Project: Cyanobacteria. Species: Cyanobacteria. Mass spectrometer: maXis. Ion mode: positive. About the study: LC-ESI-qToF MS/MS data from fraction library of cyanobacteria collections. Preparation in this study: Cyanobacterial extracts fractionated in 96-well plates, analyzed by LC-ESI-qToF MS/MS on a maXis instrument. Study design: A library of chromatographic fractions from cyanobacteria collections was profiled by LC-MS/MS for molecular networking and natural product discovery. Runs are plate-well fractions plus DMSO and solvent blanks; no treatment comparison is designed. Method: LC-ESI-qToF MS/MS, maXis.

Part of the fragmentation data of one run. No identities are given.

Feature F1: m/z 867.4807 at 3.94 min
168.857   4
201.078   5
221.125   4
230.940   4
259.068   4
295.793   4
306.208   4
311.218   5
390.151   4
437.193   8
438.188   4
439.197   6
448.219   4
452.047   4
453.093   4
453.166   100
454.171   38
455.167   14
456.172   4
457.164   4
495.286   4
496.145   5
525.199   5
531.286   4
591.179   4
654.091   4
681.309   5
744.327   4
751.248   5
762.388   5
790.218   5
799.378   5
802.160   4
822.753   4
825.444   4
854.868   5

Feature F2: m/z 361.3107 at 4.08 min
104.060   40
105.067   35
109.084   42
123.888   48
131.070   42
147.089   42
175.069   37
185.983   34
188.090   33
218.070   34
221.112   63
224.054   39
229.116   44
237.121   39
237.906   35
251.063   33
257.219   37
274.932   37
285.178   33
286.305   46
291.177   38
292.220   33
296.148   41
296.206   33
301.683   43
302.704   42
310.231   33
323.145   33
325.122   33
334.092   38
341.174   36
345.224   36
346.205   37
348.664   33
359.133   35
359.221   100

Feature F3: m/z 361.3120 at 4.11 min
105.070   25
121.844   20
185.113   20
190.078   24
191.117   24
194.113   23
201.148   27
203.148   21
221.118   23
224.904   24
227.147   24
257.203   20
265.181   20
267.122   24
267.194   25
276.177   24
286.310   33
292.226   21
300.164   21
300.916   20
301.918   20
311.195   23
313.217   22
314.183   19
316.133   24
318.181   24
327.091   21
332.177   20
334.106   27
337.248   28
342.844   20
344.151   20
355.279   22
359.084   20
359.239   100
359.299   22

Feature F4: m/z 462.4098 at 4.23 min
104.110   87
115.074   60
134.095   67
142.935   59
169.020   54
219.094   73
219.203   56
220.933   60
231.914   60
237.219   100
239.094   71
257.175   54
280.104   56
285.098   58
292.146   54
293.187   61
295.197   62
301.722   62
317.199   52
337.271   51
340.704   74
348.185   59
374.880   53
381.408   73
382.006   59
397.193   69
402.681   55
404.207   64
428.039   54
430.504   68
442.142   58
451.915   52
452.676   65
453.545   54
459.271   53
460.359   80

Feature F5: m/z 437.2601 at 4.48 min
95.089   70
121.100   53
133.047   51
150.003   59
151.072   80
161.058   55
197.070   53
209.120   58
211.139   58
247.754   51
254.121   63
266.087   79
279.262   79
287.154   62
289.086   63
298.038   58
301.179   51
317.202   59
317.897   59
324.014   68
337.216   71
337.245   57
350.889   64
353.129   63
358.210   54
360.916   75
369.169   54
379.029   54
398.999   54
409.005   72
409.259   57
415.741   63
419.726   64
433.307   54
434.758   70
437.264   100

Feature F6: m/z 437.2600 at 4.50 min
140.053   61
165.019   68
165.129   89
168.108   73
168.953   62
175.070   80
184.168   64
187.082   65
211.180   62
272.103   67
295.071   61
300.910   100
301.178   67
305.115   71
306.211   61
319.997   65
326.314   64
331.109   67
336.909   83
338.913   83
341.137   62
355.136   68
358.041   70
359.220   65
360.685   88
361.267   70
376.028   64
377.237   61
390.743   64
391.349   67
392.712   67
400.180   79
419.233   64
428.215   85
434.288   67
434.754   73

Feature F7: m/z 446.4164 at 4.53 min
123.118   14
144.100   15
177.069   17
177.116   21
184.033   17
191.085   15
203.067   21
205.094   17
231.142   18
236.148   100
237.165   20
275.154   17
285.245   15
292.928   27
302.116   17
313.904   20
320.663   19
326.295   16
343.260   19
345.014   15
348.110   14
354.214   21
368.912   15
376.121   15
387.920   22
397.176   17
401.187   14
405.093   14
407.116   15
417.731   17
417.934   21
419.269   17
428.336   44
430.342   17
435.758   18
443.271   23

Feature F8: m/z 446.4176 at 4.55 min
97.067   14
144.099   11
196.138   14
219.144   15
236.150   100
237.148   31
246.916   16
266.203   14
280.813   16
308.080   14
311.119   12
319.916   12
325.660   11
330.179   12
334.172   12
349.076   14
355.252   12
364.124   12
365.078   13
365.983   12
377.032   11
395.228   13
399.221   19
405.447   11
421.093   13
421.240   17
425.190   12
427.289   12
428.264   14
428.333   27
428.374   16
429.344   20
430.338   13
435.160   13
439.838   18
443.365   14

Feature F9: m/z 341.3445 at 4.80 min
103.053   45
133.102   41
178.910   47
184.070   40
192.940   41
224.073   46
227.046   56
239.074   49
240.045   41
245.224   47
250.225   40
259.167   61
263.122   40
264.124   42
268.119   48
271.220   59
272.219   41
273.095   100
277.137   52
280.257   48
295.156   48
295.208   42
296.913   45
299.056   51
301.134   46
303.190   66
313.204   47
318.877   79
321.191   46
329.698   42
338.229   42
338.350   45
339.173   43
339.235   43
339.293   43
341.349   41

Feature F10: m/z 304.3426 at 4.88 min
86.969   49
109.993   41
121.062   56
125.089   46
157.063   53
161.131   54
178.015   44
178.975   49
181.084   52
184.125   46
186.906   54
188.023   47
194.023   49
194.095   83
205.200   45
212.239   100
217.903   45
226.217   57
228.106   56
229.181   48
232.106   45
233.077   52
241.054   43
243.088   56
247.936   43
253.900   63
258.988   52
265.138   53
267.091   51
270.219   62
273.174   52
284.284   44
286.144   52
289.215   45
293.062   54
302.207   49

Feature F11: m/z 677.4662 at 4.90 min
145.051   49
191.085   54
191.160   47
215.078   55
268.958   48
269.180   44
299.921   54
301.118   49
309.703   50
324.048   47
343.129   50
380.713   44
395.214   51
408.239   49
422.705   44
430.923   44
461.244   57
477.208   53
486.170   43
513.801   43
515.318   100
523.576   63
524.145   48
543.982   46
549.402   55
566.112   48
578.775   51
580.097   68
597.216   44
613.760   47
624.628   63
629.321   54
650.806   51
658.455   56
659.275   61
665.311   45

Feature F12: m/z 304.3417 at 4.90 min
91.056   21
121.060   18
147.112   16
159.828   17
178.129   16
192.938   18
207.025   30
212.238   100
213.239   19
218.938   22
234.224   17
235.941   20
239.180   18
241.731   21
243.079   19
259.238   16
265.069   16
281.068   16
284.927   18
296.783   20

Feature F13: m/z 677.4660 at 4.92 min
91.054   13
168.062   15
209.126   13
215.107   15
226.951   16
237.122   16
266.958   13
277.211   14
289.188   14
311.123   13
335.185   13
338.241   14
397.198   15
400.019   16
496.229   17
510.217   13
515.315   100
516.329   14
532.239   15
549.388   18
553.167   15
561.967   15
578.143   13
593.909   15
597.298   15
601.263   17
613.267   16
617.245   14
641.444   13
668.318   14
668.863   16
673.379   17
673.916   14
674.513   18
674.711   16
675.910   13

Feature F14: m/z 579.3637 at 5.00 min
148.112   8
184.078   8
249.002   13
279.232   10
317.210   7
324.785   7
327.164   7
334.303   8
337.118   8
353.267   100
354.269   29
359.247   7
363.810   8
372.146   8
374.749   7
399.214   7
429.143   8
451.277   9
462.325   10
463.275   7
476.691   8
486.257   7
497.758   7
501.142   7
518.316   7
519.993   7
525.261   7
535.319   9
550.567   8
558.279   7
561.280   12
562.286   12
562.344   7
566.616   7
575.858   7
577.808   8

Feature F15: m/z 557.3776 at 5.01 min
93.066   5
95.085   5
97.029   4
109.033   4
109.103   5
127.032   5
127.146   5
147.082   4
167.001   4
174.809   5
186.074   4
191.019   4
203.098   4
209.009   6
239.236   51
240.238   8
257.250   17
275.062   5
278.209   4
313.273   100
314.279   23
315.276   7
315.320   5
327.992   4
331.283   56
332.288   17
420.323   5
423.867   4
438.239   4
442.138   5
487.315   4
493.722   5
510.302   4
536.507   4
539.291   7
539.331   4

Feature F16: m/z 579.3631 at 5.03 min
123.072   9
133.024   8
146.976   9
177.117   9
187.063   8
203.110   7
212.979   11
230.993   9
249.005   18
253.013   8
265.799   8
289.103   8
291.196   10
314.283   9
333.718   9
335.257   12
341.052   16
343.107   8
353.266   100
354.268   32
355.266   9
369.223   8
371.195   8
380.216   8
395.273   10
396.286   7
434.814   9
438.239   9
439.215   8
507.116   9
527.311   10
536.111   10
561.284   11
562.274   12
577.290   8
579.357   12

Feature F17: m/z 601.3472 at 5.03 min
115.087   20
180.977   17
187.150   16
198.963   18
229.961   22
230.988   15
270.985   100
271.178   15
271.986   29
288.993   27
313.278   17
316.152   18
323.181   17
332.222   17
335.210   22
345.019   17
350.008   16
362.855   14
365.246   18
368.058   14
383.872   15
395.229   14
410.360   16
432.249   14
454.359   15
487.091   14
509.175   16
510.235   15
559.272   16
570.257   14
583.442   15
591.617   14
592.290   16
598.361   17
598.884   16
599.253   20

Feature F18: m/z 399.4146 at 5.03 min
99.138   3
110.020   4
110.114   5
115.084   4
239.245   3
240.202   3
267.156   4
291.956   4
296.294   100
296.361   4
297.296   23
298.298   5
323.192   4
357.148   6
367.093   3
397.199   5
397.738   4

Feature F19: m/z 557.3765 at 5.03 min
99.049   5
109.101   7
116.934   5
127.041   9
165.157   4
169.191   4
179.183   5
184.828   5
191.000   6
191.022   4
199.086   4
209.011   4
221.225   5
227.016   4
239.237   79
257.246   11
313.275   98
314.277   46
315.276   6
316.286   4
331.285   100
332.286   21
333.287   4
357.158   5
362.927   4
401.165   4
417.241   5
465.253   9
466.246   5
481.368   5
501.597   4
518.190   4
534.744   5
539.292   8
547.691   5
554.352   6

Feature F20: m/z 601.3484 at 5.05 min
103.083   20
163.072   18
169.168   17
170.963   20
182.990   17
240.924   18
268.961   22
270.986   100
271.981   22
284.970   29
288.914   21
291.198   20
343.029   19
345.017   32
345.096   18
347.013   19
347.199   18
364.118   17
367.390   19
369.242   18
373.160   18
407.222   20
408.294   20
435.233   18
453.240   18
465.943   18
467.310   18
487.091   20
514.184   17
524.281   22
565.737   24
593.118   16
596.481   18
598.246   20
599.247   22
599.395   22

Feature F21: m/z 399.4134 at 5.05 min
296.295   100
297.297   28
298.296   4

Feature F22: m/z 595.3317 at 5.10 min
126.973   29
140.990   24
180.949   29
196.957   22
198.959   22
201.010   24
204.957   23
222.962   73
224.895   24
224.970   39
227.079   29
236.971   24
240.963   25
242.982   26
246.953   54
264.968   56
275.005   22
282.980   100
295.194   56
296.990   43
300.992   27
302.970   24
304.982   24
314.207   26
331.212   26
339.012   27
347.198   24
349.221   24
357.017   37
369.226   23
369.283   24
375.006   22
460.281   26
544.736   24
577.041   24
577.242   32

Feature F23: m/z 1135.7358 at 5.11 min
230.994   6
244.022   7
271.131   7
301.231   7
332.286   9
341.042   7
353.266   30
354.264   4
366.071   6
395.263   7
481.314   7
524.084   6
579.277   100
579.544   7
580.284   15
581.272   11
595.248   7
601.260   7
603.082   6
625.152   6
689.733   7
702.279   6
769.077   7
782.177   6
783.145   7
803.410   6
835.114   6
847.315   7
959.697   7
974.392   6
1074.980   8
1103.639   6
1109.537   7
1128.052   7

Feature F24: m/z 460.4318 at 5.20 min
134.094   25
155.081   25
159.066   32
162.112   26
177.025   35
189.139   38
220.098   43
231.005   30
236.151   100
237.010   24
237.153   26
244.977   28
245.129   30
251.163   30
283.265   36
290.097   27
313.265   26
328.004   32
339.722   26
357.170   27
375.163   25
377.174   24
380.128   28
384.181   26
396.137   27
417.189   28
424.746   23
425.279   31
439.708   27
440.196   24
442.298   24
442.350   33
443.364   26
444.351   34
449.272   26
458.867   32

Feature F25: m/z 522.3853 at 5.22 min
149.094   36
155.093   37
174.077   36
177.118   36
221.137   81
226.949   36
243.156   100
253.144   40
277.214   52
371.223   39
384.123   37
407.211   36
428.687   42
451.498   38
453.165   41
455.120   43
455.260   40
459.268   39
465.236   35
466.292   36
469.163   42
469.301   39
484.207   36
489.196   36
491.714   44
492.791   38
494.697   36
510.006   35
511.302   40
518.199   40
518.322   55
519.310   65
519.808   68
519.845   59
520.326   77

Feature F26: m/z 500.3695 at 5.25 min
121.069   52
133.087   81
143.108   34
145.102   33
147.081   34
158.968   35
165.089   35
175.101   36
177.113   32
185.081   37
199.121   31
209.116   33
210.119   40
221.140   64
232.128   36
233.130   33
234.149   33
309.195   33
313.287   31
322.242   41
358.201   30
358.966   30
403.318   31
409.241   35
421.198   33
433.242   31
441.236   31
444.993   33
451.092   35
457.117   33
480.894   31
489.311   51
490.083   35
493.845   35
497.338   100
498.835   67

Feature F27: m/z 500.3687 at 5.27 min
131.071   32
133.085   50
155.097   31
160.107   30
165.091   51
166.101   31
177.110   69
210.116   54
221.140   49
226.952   49
243.151   34
254.136   46
265.175   29
276.149   51
277.214   41
287.173   36
294.947   37
311.083   28
322.247   37
394.701   29
399.459   30
411.265   29
433.242   63
433.746   46
434.241   31
437.238   30
447.361   32
489.301   100
489.808   58
490.302   41
497.348   46
497.811   70
498.321   52
498.353   61

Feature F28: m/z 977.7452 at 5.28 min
165.146   62
184.075   96
219.992   48
229.152   57
285.147   48
302.212   45
304.197   63
323.247   45
325.035   51
336.207   56
354.285   60
373.128   45
440.151   56
473.349   59
488.275   61
504.299   61
544.359   48
561.813   77
601.263   100
602.143   52
628.359   55
641.213   52
730.251   52
783.579   56
813.746   52
845.449   45
848.629   48
864.644   52
879.191   46
890.633   46
911.490   52
913.492   45
921.369   48
924.948   55
931.307   51
974.559   46

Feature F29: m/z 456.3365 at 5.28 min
133.101   53
140.117   61
155.098   54
156.091   48
163.117   52
165.091   100
171.074   78
175.016   48
176.084   54
188.106   55
190.120   70
199.122   57
210.113   63
211.135   57
236.152   96
237.139   65
252.154   48
265.159   48
272.164   51
316.187   51
340.702   55
342.203   65
378.079   54
382.118   58
390.208   52
394.998   63
400.241   74
402.072   64
415.258   49
428.346   52
438.245   49
445.339   51
453.266   58
453.761   63
454.303   81
454.828   63

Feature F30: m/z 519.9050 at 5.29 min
149.099   59
184.070   100
194.081   54
199.122   69
200.965   59
254.146   52
264.139   48
277.157   56
277.223   53
306.680   49
343.035   53
361.176   60
380.168   69
381.173   48
419.226   49
421.076   62
439.717   71
451.230   61
455.744   51
480.297   52
484.422   48
485.290   54
488.354   58
489.511   60
511.316   48
511.818   66
517.345   54

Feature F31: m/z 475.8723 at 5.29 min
102.067   50
133.085   43
138.024   47
148.085   40
167.103   40
175.014   46
177.112   71
210.118   35
233.193   62
243.116   42
243.158   45
257.079   49
265.169   41
277.222   39
281.163   36
287.180   45
320.189   35
345.202   44
350.702   50
352.131   43
369.164   35
375.318   35
387.142   69
388.343   46
407.196   44
411.227   100
411.727   95
415.148   42
415.249   43
428.178   64
432.677   39
451.234   63
467.298   53
467.799   43
468.293   51
471.265   43

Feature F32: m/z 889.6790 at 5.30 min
181.046   62
184.071   75
230.994   75
260.931   80
277.223   85
283.175   86
315.171   60
332.994   69
345.235   68
351.941   91
379.234   60
424.842   65
442.200   69
443.908   85
454.133   72
518.958   65
546.898   88
557.122   62
563.801   65
575.255   58
579.276   58
588.198   74
601.269   100
603.261   78
607.306   63
657.765   62
683.456   74
711.957   88
724.965   60
813.747   85
827.456   66
836.455   74
845.537   71
849.407   94
876.946   69
886.611   77

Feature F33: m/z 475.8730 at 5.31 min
91.052   26
102.075   39
133.086   35
149.065   30
155.099   29
188.110   33
189.135   29
196.084   28
218.093   29
232.125   28
233.192   41
243.115   32
243.149   30
271.148   27
288.149   27
309.189   27
343.651   27
358.289   27
369.129   35
370.240   34
375.194   29
407.204   32
411.237   43
411.731   100
412.231   34
417.861   32
424.846   30
428.190   38
434.754   30
453.222   55
467.295   35
468.290   26
473.372   32
474.216   27

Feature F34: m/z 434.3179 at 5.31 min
121.064   33
124.078   34
133.088   38
145.061   35
177.110   99
182.997   33
193.114   37
209.108   34
210.116   37
212.938   42
233.201   40
258.149   35
290.172   41
304.048   37
317.241   38
326.152   46
326.270   82
328.312   40
333.219   36
340.721   39
344.087   37
350.151   39
351.926   33
356.108   33
359.118   34
363.179   34
374.317   35
378.223   33
387.221   39
396.099   35
401.172   38
403.727   34
417.235   35
419.156   33
431.243   65
432.368   100

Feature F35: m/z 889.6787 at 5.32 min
114.138   62
121.060   57
141.104   50
157.097   49
167.103   68
184.072   81
215.036   51
243.121   65
255.168   53
298.113   65
310.982   58
331.119   54
398.248   50
494.022   65
496.368   51
501.181   50
528.356   56
560.268   64
601.263   100
602.252   89
613.249   50
667.009   50
700.156   50
743.290   51
768.956   72
778.747   50
806.114   54
814.497   71
820.807   51
821.423   57
825.374   53
828.280   58
845.335   64
854.233   62
885.588   57
885.926   57

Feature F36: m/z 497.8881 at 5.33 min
116.034   31
133.090   30
160.057   37
165.093   33
171.028   35
184.074   100
220.099   32
247.222   28
255.159   31
262.116   44
306.151   31
323.105   37
330.171   44
379.195   31
400.164   38
411.306   33
424.735   35
433.233   67
433.295   31
433.734   33
440.244   33
442.731   31
456.274   49
464.165   29
475.660   39
478.324   30
485.216   33
489.299   65
489.367   29
489.988   38
494.256   34
496.266   33
496.327   49
497.886   34

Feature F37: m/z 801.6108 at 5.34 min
136.107   52
226.914   52
233.188   56
242.018   53
259.023   58
337.073   51
341.045   55
345.121   55
347.175   55
371.152   100
382.889   53
409.186   57
417.312   62
429.006   53
496.603   55
517.237   52
518.804   53
527.849   70
572.214   79
587.407   53
601.270   99
622.697   68
626.063   57
635.127   64
638.682   55
694.539   52
715.311   52
731.785   73
731.995   58
734.981   51
747.914   62
753.212   58
760.427   52
775.397   53
799.422   79
801.607   61

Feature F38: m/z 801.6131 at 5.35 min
148.005   82
150.012   59
165.164   64
168.092   58
169.095   51
177.113   58
219.026   76
226.955   74
236.142   64
253.043   59
288.159   58
303.230   51
313.263   70
326.947   58
357.201   54
410.201   53
445.113   53
450.904   50
479.247   58
484.322   55
558.141   51
563.268   54
590.328   50
602.242   51
628.480   55
698.120   51
707.203   55
728.672   59
736.784   55
782.554   59
790.927   68
797.553   100
798.481   51
798.546   82
799.315   66
799.720   58

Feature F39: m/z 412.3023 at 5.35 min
120.057   27
145.064   25
153.024   27
156.074   25
164.100   32
167.108   26
175.102   35
177.111   80
221.138   32
232.136   32
243.152   35
254.146   26
304.250   28
307.148   28
307.210   26
331.166   25
342.174   29
354.990   27
356.206   26
375.188   25
387.399   26
394.358   25
397.276   29
401.212   38
401.252   29
408.205   26
409.240   51
409.739   100
410.229   26

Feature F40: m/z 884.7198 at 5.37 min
99.046   50
128.063   46
133.087   81
167.103   36
180.794   62
184.070   37
199.094   42
226.956   49
233.052   40
233.190   100
259.205   48
264.974   37
277.211   76
278.228   40
327.162   38
387.137   49
427.113   48
442.288   38
449.747   42
453.289   37
458.856   38
501.791   46
514.724   42
516.301   45
563.145   46
565.064   38
596.254   46
596.736   39
599.330   37
601.263   66
607.674   38
616.056   47
729.897   48
791.784   38
837.785   45
866.536   41
